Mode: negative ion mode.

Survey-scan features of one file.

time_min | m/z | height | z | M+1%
14.59 | 174.863 | 2.5e1 | - | -
14.59 | 104.930 | 7.1e0 | - | -
14.60 | 118.925 | 1.8e1 | - | -
14.60 | 451.324 | 1.7e1 | - | -
14.60 | 457.779 | 7.1e0 | - | -
14.61 | 134.897 | 2.5e1 | - | -
14.61 | 633.338 | 6.1e0 | - | -
14.62 | 102.936 | 2.3e1 | - | -
14.63 | 101.935 | 2.5e1 | - | -
14.64 | 184.862 | 1.2e1 | - | -
14.65 | 683.467 | 4.3e1 | - | -
14.65 | 190.854 | 6.0e0 | - | -
14.66 | 743.447 | 1.4e1 | - | -
14.66 | 418.788 | 8.1e0 | - | -
14.67 | 681.278 | 1.5e1 | - | -
14.68 | 708.468 | 4.9e1 | - | -
14.68 | 201.860 | 1.4e1 | - | -
14.69 | 274.790 | 1.5e1 | - | -
14.71 | 709.484 | 3.2e1 | - | -
14.71 | 112.982 | 2.0e1 | - | -
14.72 | 216.855 | 2.2e1 | - | -
14.72 | 684.455 | 2.0e1 | - | -
14.72 | 745.488 | 1.5e1 | - | -
14.72 | 447.244 | 1.1e1 | - | -
14.74 | 815.484 | 6.1e1 | - | -
14.74 | 199.852 | 4.3e1 | - | -
14.74 | 805.600 | 1.5e1 | - | -
14.75 | 184.877 | 1.0e1 | - | -
14.76 | 325.180 | 2.5e1 | - | -
14.77 | 101.935 | 2.7e1 | - | -
14.77 | 176.864 | 1.7e1 | - | -
14.77 | 276.784 | 1.2e1 | - | -
14.78 | 641.375 | 9.1e0 | - | -
14.79 | 272.782 | 1.1e1 | - | -
14.80 | 137.010 | 1.6e1 | - | -
14.80 | 126.931 | 1.1e1 | - | -
14.82 | 709.470 | 3.3e1 | - | -
14.82 | 118.930 | 1.6e1 | - | -
14.84 | 816.502 | 4.1e1 | - | -
14.84 | 146.924 | 1.2e1 | - | -
